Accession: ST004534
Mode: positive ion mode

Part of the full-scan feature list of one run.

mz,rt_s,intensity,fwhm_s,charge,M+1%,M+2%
404.350,30,5.8e3,5,-,-,-
423.272,30,5.6e3,9,-,-,-
400.984,30,5.3e3,9,-,-,-
410.233,30,4.7e3,7,-,-,-
433.366,30,4.5e3,4,-,-,-
439.378,30,4.9e4,9,1,27,21
409.294,30,4.4e4,9,-,-,-
412.351,30,3.0e4,9,-,-,-
423.199,30,2.4e4,9,-,-,-
411.094,30,2.3e4,9,-,-,-
414.324,30,2.0e4,9,1,29,-
429.089,30,1.8e4,9,-,-,-
408.394,30,1.8e4,9,-,-,-
432.237,30,1.7e4,9,-,-,-
409.311,30,1.7e4,9,-,-,-
414.178,30,1.6e4,9,-,-,-
406.249,30,1.5e4,9,-,-,-
431.247,30,1.4e4,9,-,-,-
426.379,30,1.4e4,9,-,-,-
405.351,30,1.3e4,9,-,-,-
404.327,30,1.3e4,9,-,-,-
418.218,30,1.1e4,6,-,-,-
425.257,30,1.1e4,6,-,-,-
421.183,30,9.7e3,9,-,-,-
430.089,30,9.7e3,9,-,-,-
406.272,30,8.5e3,9,-,-,-
426.279,30,8.4e3,9,-,-,-
417.857,30,8.1e3,9,-,-,-
431.394,30,7.9e3,9,-,-,-
407.315,30,7.5e3,5,-,-,-
424.451,30,6.5e3,9,-,-,-
410.413,30,6.2e3,6,-,-,-
405.313,30,6.1e3,9,-,-,-
438.237,30,6.0e3,6,-,-,-
406.331,30,5.9e3,9,-,-,-
416.347,30,5.5e3,9,-,-,-
428.288,30,5.2e3,9,-,-,-
410.149,30,4.9e3,7,-,-,-
435.327,30,4.8e3,5,-,-,-
412.311,30,4.1e3,4,-,-,-
429.240,31,4.4e4,9,-,-,-
403.281,31,4.4e4,9,-,-,-
440.410,31,3.6e4,9,-,-,-
415.272,31,3.0e4,9,-,-,-
415.144,31,2.8e4,9,1,32,-
431.381,31,2.7e4,9,-,-,-
417.372,31,2.3e4,9,-,-,-
405.211,31,2.1e4,9,-,-,-
443.303,31,2.1e4,9,-,-,-
431.231,31,1.7e4,9,-,-,-
426.219,31,1.5e4,9,-,-,-
446.371,31,1.4e4,9,-,-,-
434.312,31,1.3e4,9,-,-,-
420.347,31,1.3e4,9,-,-,-
411.010,31,1.2e4,9,-,-,-
410.260,31,1.1e4,6,-,-,-
443.205,31,1.1e4,9,-,-,-
427.284,31,1.0e4,9,-,-,-
404.993,31,9.7e3,9,-,-,-
412.427,31,8.9e3,9,-,-,-
405.261,31,8.6e3,9,-,-,-
428.393,31,8.6e3,9,-,-,-
435.346,31,8.2e3,9,-,-,-
444.368,31,7.9e3,9,-,-,-
404.363,31,7.8e3,9,-,-,-
446.261,31,7.8e3,6,-,-,-
429.259,31,7.6e3,9,-,-,-
429.338,31,6.7e3,8,-,-,-
429.334,31,5.7e3,9,-,-,-
438.363,31,4.9e3,9,-,-,-
468.541,33,1.4e4,9,-,-,-
469.444,34,2.6e4,9,-,-,-
452.295,34,1.4e4,9,-,-,-
453.229,34,1.0e4,5,-,-,-
468.198,34,9.6e3,4,-,-,-
495.217,34,9.1e3,8,-,-,-
459.179,35,3.0e4,9,-,-,-
479.280,35,1.9e4,9,-,-,-
478.534,35,1.3e4,9,-,-,-
476.409,35,1.0e4,9,-,-,-
463.232,35,9.9e3,9,-,-,-
470.278,35,8.7e3,7,-,-,-
460.417,35,8.2e3,9,-,-,-
481.242,35,3.9e4,9,-,-,-
450.378,35,2.8e4,9,-,-,-
450.359,35,2.4e4,9,-,-,-
489.247,35,2.2e4,9,-,-,-
480.375,35,2.1e4,9,-,-,-
492.403,35,2.0e4,9,-,-,-
451.195,35,1.3e4,9,-,-,-
456.440,35,1.0e4,9,-,-,-
482.406,35,9.4e3,9,-,-,-
479.300,36,4.0e4,9,-,-,-
459.418,36,1.5e4,9,-,-,-
459.326,36,1.4e4,9,-,-,-
488.363,36,1.3e4,9,-,-,-
450.431,36,1.0e4,9,-,-,-
496.221,36,1.0e4,9,-,-,-
461.242,36,8.8e3,9,-,-,-
495.325,36,8.4e3,8,-,-,-
453.247,36,7.9e3,6,-,-,-
455.315,37,4.1e4,9,-,-,-
482.290,37,2.5e4,9,-,-,-
483.329,37,1.5e4,9,-,-,-
454.360,37,1.2e4,9,-,-,-
455.267,37,1.1e4,7,-,-,-
482.861,37,1.1e4,7,-,-,-
472.291,37,9.7e3,9,-,-,-
477.931,37,5.6e3,4,-,-,-
476.870,38,4.7e4,8,-,-,-
489.269,38,1.7e4,9,-,-,-
485.475,38,1.2e4,9,-,-,-
468.476,38,1.0e4,9,-,-,-
485.913,38,9.3e3,8,-,-,-
498.343,38,8.9e3,8,-,-,-
469.186,38,7.2e3,9,-,-,-
462.276,38,5.0e4,9,-,-,-
475.255,38,4.2e4,9,1,33,82
483.367,38,2.7e4,9,-,-,-
469.206,38,2.7e4,9,-,-,-
490.361,38,2.5e4,9,-,-,-
467.206,38,1.7e4,6,-,-,-
459.382,38,1.5e4,9,-,-,-
471.898,38,1.4e4,8,-,-,-
461.290,38,1.3e4,9,-,-,-
466.270,38,1.3e4,9,-,-,-
481.883,38,1.0e4,9,-,-,-
468.949,38,9.0e3,9,-,-,-
472.223,38,7.5e3,4,-,-,-
493.946,38,7.2e3,4,-,-,-
486.327,38,6.9e3,7,-,-,-
497.238,39,4.1e4,9,-,-,-
466.397,39,3.2e4,9,-,-,-
454.302,39,2.9e4,9,-,-,-
465.286,39,2.7e4,9,-,-,-
499.450,39,2.5e4,9,-,-,-
472.313,39,2.0e4,9,-,-,-
482.391,39,1.8e4,9,-,-,-
460.291,39,1.8e4,9,-,-,-
494.529,39,1.2e4,9,-,-,-
491.947,39,1.2e4,9,-,-,-
477.466,39,1.1e4,9,-,-,-
482.245,39,1.1e4,9,-,-,-
483.403,39,1.0e4,6,-,-,-
469.293,39,1.0e4,8,-,-,-
461.936,39,9.9e3,4,-,-,-
452.454,39,8.0e3,9,-,-,-
480.488,39,7.9e3,6,-,-,-
496.943,39,6.1e3,4,-,-,-
453.356,40,4.6e4,9,-,-,-
494.392,40,4.2e4,9,-,-,-
451.380,40,4.1e4,9,-,-,-
490.323,40,4.0e4,9,-,-,-
471.237,40,3.0e4,9,-,-,-
488.340,40,1.9e4,9,-,-,-
489.864,40,1.9e4,9,1,45,64
470.420,40,1.8e4,9,-,-,-
460.166,40,1.7e4,9,-,-,-
465.467,40,1.5e4,8,-,-,-
483.346,40,1.4e4,9,1,45,-
455.389,40,1.2e4,9,-,-,-
452.343,40,1.1e4,9,-,-,-
451.321,40,9.5e3,9,-,-,-
492.550,40,9.3e3,9,3,122,-
492.952,40,8.3e3,7,-,-,-
490.460,40,7.1e3,6,-,-,-
480.514,40,5.2e4,9,1,34,-
466.303,40,3.6e4,9,-,-,-
464.288,40,3.6e4,9,-,-,-
481.261,40,3.0e4,9,-,-,-
452.225,40,2.9e4,9,-,-,-
471.346,40,2.4e4,9,2,54,-
495.381,40,2.1e4,9,1,46,-
495.978,40,2.0e4,9,-,-,-
499.377,40,1.8e4,9,-,-,-
483.255,40,1.6e4,9,-,-,-
466.500,40,1.2e4,9,-,-,-
458.251,40,1.1e4,9,-,-,-
484.435,40,1.1e4,9,-,-,-
489.055,40,1.1e4,9,-,-,-
473.852,40,9.9e3,9,-,-,-
475.410,40,8.4e3,9,-,-,-
497.896,40,7.7e3,9,-,-,-
476.850,40,7.1e3,7,-,-,-
496.339,41,4.7e4,9,1,41,-
476.366,41,4.5e4,9,-,-,-
489.392,41,4.2e4,9,1,27,-
480.335,41,3.1e4,9,-,-,-
464.382,41,2.4e4,9,-,-,-
473.433,41,2.1e4,9,1,34,-
464.923,41,1.8e4,6,-,-,-
469.240,41,1.6e4,9,-,-,-
474.872,41,1.4e4,6,-,-,-
499.892,41,1.3e4,9,-,-,-
454.281,41,1.2e4,9,-,-,-
450.274,41,1.0e4,9,-,-,-
461.899,41,8.9e3,9,3,95,-
467.314,41,5.7e3,9,-,-,-
511.251,47,5.0e4,7,-,-,-
522.036,50,5.1e4,9,-,-,-
534.487,50,5.4e4,5,-,-,-
1006.490,143,3.2e4,7,-,-,-
1032.595,144,4.7e4,9,-,-,-
1033.533,144,3.8e4,9,-,-,-
1007.490,144,3.7e4,9,-,-,-
1036.541,144,3.5e4,9,-,-,-
1021.455,144,2.6e4,5,-,-,-
1019.787,144,4.3e4,9,-,-,-
1027.794,144,4.1e4,9,-,-,-
1040.749,144,4.0e4,9,-,-,-
1020.513,144,3.5e4,9,-,-,-
1028.732,145,4.3e4,7,-,-,-
1014.823,145,4.3e4,9,-,-,-
1024.577,145,2.8e4,9,-,-,-
1023.483,145,2.8e4,5,-,-,-
1004.956,145,2.8e4,9,-,-,-
1009.055,145,1.9e4,5,-,-,-
1018.103,146,5.1e4,6,-,-,-
1036.650,146,4.9e4,9,1,94,-
1007.626,146,4.2e4,6,-,-,-
1039.551,146,3.9e4,9,-,-,-
1008.140,146,3.7e4,9,1,65,-
1039.899,146,2.2e4,5,-,-,-
1031.581,146,2.2e4,5,-,-,-
1002.940,146,1.4e4,5,-,-,-
1018.504,147,5.1e4,9,-,-,-
1044.864,147,4.3e4,9,-,-,-
1016.920,147,2.7e4,6,-,-,-
1009.510,147,2.6e4,5,-,-,-
1009.912,147,2.5e4,9,-,-,-
1002.555,147,1.8e4,9,-,-,-
1033.686,147,5.3e4,9,-,-,-
1046.808,147,5.1e4,9,-,-,-
1045.870,147,4.6e4,9,1,53,-
1018.567,147,3.8e4,9,-,-,-
1010.486,147,3.0e4,9,-,-,-
1017.043,147,2.8e4,9,-,-,-
1003.576,148,5.1e4,8,2,62,-
1018.643,148,4.7e4,6,-,-,-
1048.772,148,4.2e4,9,1,93,-
1043.559,148,4.1e4,9,1,86,-
1035.540,148,3.8e4,9,-,-,-
1019.454,148,3.8e4,9,1,56,-
1017.933,148,3.7e4,9,-,-,-
1020.569,148,2.1e4,6,-,-,-
1012.544,149,5.4e4,9,1,67,58
1039.612,149,5.3e4,8,2,92,-
1027.733,149,4.4e4,9,-,-,-
1002.211,149,2.6e4,9,-,-,-
1030.959,149,1.9e4,7,-,-,-
1032.730,149,4.4e4,9,-,-,-
1042.633,149,3.6e4,9,-,-,-
1027.838,149,3.6e4,7,-,-,-
1009.596,149,2.7e4,6,-,-,-
1029.148,149,2.7e4,9,-,-,-
1019.180,149,1.6e4,9,-,-,-
1023.701,150,5.2e4,9,-,-,-
1017.836,150,4.9e4,9,1,101,89
1034.641,150,4.7e4,9,-,-,-
1008.698,150,4.4e4,7,-,-,-
1036.828,150,3.3e4,7,-,-,-
1025.650,150,3.0e4,9,-,-,-
1021.517,150,2.6e4,9,-,-,-
1009.375,151,5.2e4,9,-,-,-
1026.547,151,5.2e4,9,-,-,-
1009.641,151,5.1e4,9,-,-,-
1007.135,151,3.0e4,9,-,-,-
1008.907,151,2.8e4,9,-,-,-
1005.955,151,2.7e4,9,-,-,-
1090.340,154,3.2e4,9,-,-,-
1095.789,154,2.6e4,9,-,-,-
1092.522,154,2.5e4,3,-,-,-
1067.766,154,2.3e4,9,-,-,-
1067.702,154,2.1e4,9,-,-,-
1079.330,154,1.3e4,9,-,-,-
1074.787,154,2.2e4,6,-,-,-
1069.697,154,1.9e4,9,-,-,-
1063.195,154,1.5e4,9,-,-,-
1077.154,154,1.5e4,9,-,-,-
1088.519,154,1.1e4,6,-,-,-
1092.908,155,2.1e4,5,-,-,-
1098.027,155,1.3e4,9,-,-,-
1089.603,155,1.3e4,4,-,-,-
1073.595,156,2.1e4,9,-,-,-
1064.917,156,1.3e4,6,-,-,-
1089.336,157,2.3e4,6,-,-,-
1067.932,157,1.4e4,9,-,-,-
1056.111,157,1.3e4,5,-,-,-
1063.308,157,1.3e4,4,-,-,-
1062.614,157,1.2e4,5,-,-,-
1096.802,157,3.3e4,6,-,-,-
1063.880,157,2.5e4,4,-,-,-
1070.571,157,2.4e4,7,-,-,-
1096.191,157,1.8e4,9,-,-,-
1082.953,157,1.5e4,4,-,-,-
1073.387,157,1.4e4,9,2,105,-
1058.882,158,4.0e4,7,-,-,-
1078.515,158,2.5e4,4,-,-,-
1082.166,158,1.8e4,9,-,-,-
1078.329,158,1.6e4,9,-,-,-
1089.688,159,2.4e4,9,-,-,-
1059.662,159,2.3e4,8,-,-,-
1068.772,159,2.1e4,6,-,-,-
1064.455,159,1.4e4,9,-,-,-
1073.709,159,4.1e4,5,-,-,-
1084.896,159,3.3e4,9,-,-,-
1094.340,159,2.4e4,9,-,-,-
1082.626,159,2.2e4,9,-,-,-
1077.660,159,1.9e4,5,-,-,-
1069.339,159,1.8e4,4,-,-,-
1058.576,159,1.8e4,6,-,-,-
1050.601,159,1.5e4,9,-,-,-
1059.295,160,1.9e4,6,-,-,-
1052.525,160,1.4e4,5,-,-,-
1098.350,161,1.8e4,9,-,-,-
1115.222,163,1.5e4,4,-,-,-
1112.535,164,1.6e4,4,-,-,-
1140.317,164,4.5e4,7,-,-,-
1146.768,164,3.3e4,9,-,-,-
1119.775,164,2.7e4,7,-,-,-
1133.544,164,2.4e4,9,1,111,-
1136.763,165,2.8e4,6,-,-,-
1106.753,165,2.2e4,7,-,-,-
1114.533,165,1.4e4,4,-,-,-
1121.998,166,1.6e4,9,-,-,-
1124.980,166,1.4e4,8,-,-,-
1144.986,167,1.6e4,9,-,-,-
1107.231,167,1.3e4,9,-,-,-
1140.651,168,2.2e4,9,-,-,-
1120.178,168,1.8e4,9,-,-,-
1111.534,168,1.6e4,8,-,-,-
1136.162,168,1.5e4,4,-,-,-
1140.974,168,1.4e4,9,-,-,-
1107.947,169,2.2e4,8,-,-,-
1135.981,169,1.7e4,3,-,-,-
1139.213,169,1.6e4,5,-,-,-
1102.848,169,3.9e4,9,-,-,-
1128.167,169,2.9e4,9,-,-,-
1115.940,169,2.0e4,8,-,-,-
1107.662,169,1.7e4,8,-,-,-
1149.813,170,4.6e4,8,-,-,-
1113.349,170,4.3e4,8,-,-,-
1101.914,170,3.3e4,9,-,-,-
1115.718,170,2.1e4,7,-,-,-
1109.354,171,5.0e4,6,-,-,-
1166.610,174,3.1e4,7,-,-,-
1184.707,175,3.0e4,4,1,92,-
1180.048,175,3.0e4,6,-,-,-
1184.627,175,2.9e4,6,-,-,-
1198.532,176,2.6e4,6,-,-,-
1192.564,177,2.6e4,6,-,-,-
1184.532,179,3.1e4,6,-,-,-
1158.654,180,3.6e4,9,-,-,-
